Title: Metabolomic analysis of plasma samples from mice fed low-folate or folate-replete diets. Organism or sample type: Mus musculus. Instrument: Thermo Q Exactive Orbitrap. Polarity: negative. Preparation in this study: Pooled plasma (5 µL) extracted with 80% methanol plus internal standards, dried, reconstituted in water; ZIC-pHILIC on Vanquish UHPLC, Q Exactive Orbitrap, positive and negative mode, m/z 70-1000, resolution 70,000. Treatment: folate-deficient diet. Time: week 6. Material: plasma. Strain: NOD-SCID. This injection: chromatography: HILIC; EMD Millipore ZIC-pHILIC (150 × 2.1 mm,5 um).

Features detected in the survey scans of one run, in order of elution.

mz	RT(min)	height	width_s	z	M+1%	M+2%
228.932	8.15	4.8e4	24	-	-	-
203.093	8.15	4.7e4	15	-	-	-
204.914	8.15	4.3e4	33	-	-	-
320.081	8.15	3.9e4	8	-	-	-
220.083	8.17	1.3e5	11	-	-	-
146.083	8.17	8.0e4	27	-	-	-
344.103	8.19	1.2e5	8	-	-	-
206.047	8.19	1.0e5	30	-	-	-
162.961	8.19	7.7e4	27	-	-	-
303.234	8.19	7.2e4	7	-	-	-
220.937	8.19	5.3e4	42	-	-	-
347.060	8.19	3.8e4	9	-	-	-
338.005	8.21	2.8e5	8	1	12	11
102.056	8.21	2.7e5	13	-	-	-
204.031	8.21	8.3e4	21	-	-	-
386.973	8.21	5.7e4	9	-	-	-
358.881	8.21	5.6e4	34	-	-	-
280.904	8.21	5.4e4	33	-	-	-
320.896	8.21	4.4e4	26	-	-	-
94.984	8.21	3.8e4	19	-	-	-
175.062	8.23	1.7e5	11	-	-	-
186.021	8.23	8.0e4	9	-	-	-
195.075	8.23	6.3e4	11	-	-	-
351.068	8.23	6.2e4	5	-	-	-
308.996	8.23	5.9e4	22	-	-	-
415.982	8.23	4.1e4	7	-	-	-
226.014	8.23	3.9e4	8	-	-	-
111.020	8.25	1.6e5	9	-	-	-
327.058	8.25	1.1e5	9	-	-	-
124.015	8.25	6.4e4	5	-	-	-
166.035	8.25	6.0e4	9	-	-	-
248.060	8.25	6.0e4	20	-	-	-
171.078	8.25	5.9e4	13	-	-	-
90.971	8.25	5.4e4	100	-	-	-
100.041	8.25	5.2e4	16	-	-	-
242.068	8.25	4.6e4	8	-	-	-
264.920	8.25	4.2e4	8	-	-	-
287.053	8.27	4.1e5	12	1	15	-
122.968	8.27	7.1e4	26	-	-	-
396.972	8.27	6.8e4	7	-	-	-
188.940	8.27	5.7e4	28	-	-	-
267.097	8.27	5.7e4	9	-	-	-
116.960	8.27	4.2e4	158	-	-	-
354.050	8.29	8.2e4	7	-	-	-
173.046	8.29	7.8e4	142	-	-	-
255.954	8.29	7.0e4	8	-	-	-
329.125	8.29	6.5e4	74	-	-	-
356.066	8.29	4.9e4	12	-	-	-
252.985	8.29	4.3e4	5	-	-	-
359.099	8.31	6.9e4	11	-	-	-
133.015	8.31	6.1e4	19	-	-	-
244.970	8.31	5.3e4	8	-	-	-
363.080	8.31	5.0e4	6	-	-	-
299.026	8.31	4.9e4	9	-	-	-
378.047	8.31	4.0e4	7	-	-	-
359.049	8.33	1.3e5	13	-	-	-
807.018	8.33	8.1e4	8	-	-	-
198.992	8.33	5.5e4	18	-	-	-
400.092	8.33	4.8e4	8	-	-	-
201.052	8.33	3.9e4	7	-	-	-
195.051	8.35	2.8e5	11	-	-	-
124.015	8.35	2.0e5	12	-	-	-
173.082	8.35	1.3e5	11	-	-	-
78.919	8.35	1.2e5	6	-	-	-
378.110	8.35	1.1e5	12	-	-	-
807.110	8.35	1.0e5	22	-	-	-
373.006	8.35	8.7e4	7	-	-	-
249.782	8.35	8.7e4	6	-	-	-
152.996	8.35	8.3e4	11	-	-	-
888.222	8.35	7.4e4	16	-	-	-
229.072	8.35	6.8e4	94	-	-	-
413.144	8.35	5.8e4	8	-	-	-
139.027	8.35	5.8e4	7	-	-	-
444.961	8.35	5.6e4	12	-	-	-
243.019	8.35	4.6e4	16	-	-	-
448.932	8.35	4.4e4	8	-	-	-
377.060	8.35	4.1e4	5	-	-	-
169.850	8.37	4.3e5	8	-	-	-
167.014	8.37	3.2e5	13	-	-	-
167.016	8.37	2.8e5	12	-	-	-
80.917	8.37	2.8e5	4	-	-	-
167.852	8.37	2.6e5	8	-	-	-
182.032	8.37	2.5e5	9	-	-	-
211.002	8.37	2.0e5	9	-	-	-
171.848	8.37	1.5e5	8	-	-	-
379.014	8.37	1.4e5	7	-	-	-
183.016	8.37	6.8e4	8	-	-	-
347.085	8.37	6.4e4	12	-	-	-
204.977	8.37	6.1e4	9	-	-	-
379.030	8.37	5.8e4	8	-	-	-
547.042	8.37	5.8e4	5	-	-	-
514.191	8.37	5.1e4	12	-	-	-
96.020	8.37	4.2e4	11	-	-	-
307.036	8.37	4.0e4	11	-	-	-
347.048	8.39	2.8e5	8	-	-	-
103.004	8.39	1.6e5	14	-	-	-
345.070	8.39	1.2e5	9	-	-	-
166.964	8.39	1.1e5	7	-	-	-
369.030	8.39	9.2e4	8	-	-	-
269.746	8.39	8.9e4	6	-	-	-
331.054	8.39	7.4e4	9	-	-	-
165.006	8.39	6.3e4	11	-	-	-
869.817	8.39	4.5e4	6	-	-	-
207.001	8.39	4.1e4	8	-	-	-
177.041	8.41	3.9e5	19	-	-	-
222.765	8.41	3.5e5	7	-	-	-
224.763	8.41	2.5e5	7	-	-	-
221.801	8.41	2.3e5	8	-	-	-
413.072	8.41	2.1e5	9	1	17	-
167.030	8.41	1.9e5	8	-	-	-
163.025	8.41	1.8e5	13	-	-	-
167.032	8.41	1.4e5	6	-	-	-
267.748	8.41	1.0e5	8	-	-	-
179.019	8.41	9.7e4	12	-	-	-
806.927	8.41	7.4e4	12	-	-	-
363.023	8.41	6.7e4	14	-	-	-
284.984	8.41	5.7e4	8	-	-	-
167.080	8.41	5.5e4	8	-	-	-
207.052	8.41	4.9e4	7	-	-	-
369.122	8.41	3.8e4	9	-	-	-
125.900	8.42	4.3e5	12	-	-	-
332.126	8.42	2.3e5	12	1	20	-
334.992	8.42	1.9e5	13	-	-	-
127.898	8.42	1.8e5	13	-	-	-
368.126	8.42	1.7e5	8	-	-	-
97.004	8.42	1.7e5	12	-	-	-
220.767	8.42	1.4e5	7	-	-	-
324.099	8.42	1.1e5	9	-	-	-
333.070	8.42	8.3e4	8	-	-	-
306.707	8.42	7.3e4	11	-	-	-
346.081	8.42	6.1e4	11	-	-	-
304.708	8.42	5.7e4	11	-	-	-
273.948	8.42	5.6e4	11	-	-	-
226.761	8.42	5.5e4	8	-	-	-
350.657	8.42	5.3e4	8	-	-	-
270.928	8.42	5.1e4	8	-	-	-
227.794	8.42	5.0e4	7	-	-	-
299.013	8.42	4.7e4	6	-	-	-
310.706	8.42	4.5e4	9	-	-	-
337.064	8.44	2.0e5	6	-	-	-
322.083	8.44	1.8e5	18	-	-	-
325.041	8.44	1.3e5	8	-	-	-
807.291	8.44	1.2e5	12	-	-	-
986.803	8.44	8.2e4	9	-	-	-
888.321	8.44	7.9e4	12	-	-	-
268.930	8.44	5.9e4	9	-	-	-
104.072	8.44	5.4e4	15	-	-	-
333.996	8.44	5.0e4	23	-	-	-
386.973	8.44	4.3e4	7	-	-	-
316.982	8.46	3.6e5	14	-	-	-
246.948	8.46	3.4e5	13	-	-	-
248.946	8.46	3.2e5	13	-	-	-
213.784	8.46	3.1e5	7	-	-	-
211.787	8.46	1.9e5	6	-	-	-
258.733	8.46	1.4e5	8	-	-	-
315.057	8.46	1.0e5	5	-	-	-
257.820	8.46	9.9e4	5	-	-	-
257.734	8.46	8.7e4	5	-	-	-
140.920	8.46	8.3e4	11	-	-	-
217.779	8.46	6.9e4	5	-	-	-
352.656	8.46	6.0e4	9	-	-	-
293.049	8.46	5.9e4	5	-	-	-
321.064	8.46	4.8e4	8	-	-	-
305.709	8.46	4.1e4	11	-	-	-
262.758	8.46	3.8e4	13	-	-	-
278.057	8.48	4.0e5	8	-	-	-
214.784	8.48	3.8e5	9	-	-	-
215.782	8.48	2.4e5	6	-	-	-
214.996	8.48	2.3e5	6	-	-	-
260.731	8.48	1.2e5	8	-	-	-
315.985	8.48	1.1e5	9	-	-	-
142.918	8.48	1.1e5	14	-	-	-
224.980	8.48	1.1e5	7	-	-	-
260.998	8.48	8.0e4	11	-	-	-
216.993	8.48	7.8e4	6	-	-	-
262.729	8.48	7.6e4	7	-	-	-
220.777	8.48	6.9e4	7	-	-	-
394.959	8.48	6.3e4	22	-	-	-
308.707	8.48	6.2e4	12	-	-	-
214.957	8.48	6.0e4	6	-	-	-
307.708	8.48	5.6e4	9	-	-	-
349.005	8.48	5.5e4	8	-	-	-
236.939	8.48	5.4e4	5	-	-	-
194.997	8.48	5.3e4	9	-	-	-
256.736	8.48	5.3e4	6	-	-	-
344.147	8.50	3.7e5	8	1	20	-
216.781	8.50	3.7e5	9	-	-	-
195.811	8.50	3.3e5	12	-	-	-
332.860	8.50	2.6e5	11	-	-	-
330.862	8.50	2.3e5	12	-	-	-
212.786	8.50	2.0e5	8	-	-	-
218.779	8.50	1.7e5	9	-	-	-
173.829	8.50	1.7e5	11	-	-	-
192.989	8.50	1.5e5	7	-	-	-
238.008	8.50	1.5e5	15	-	-	-
182.811	8.50	8.8e4	12	-	-	-
887.822	8.50	8.0e4	6	-	-	-
262.996	8.50	7.7e4	12	-	-	-
216.954	8.50	6.8e4	6	-	-	-
426.087	8.50	4.8e4	6	-	-	-
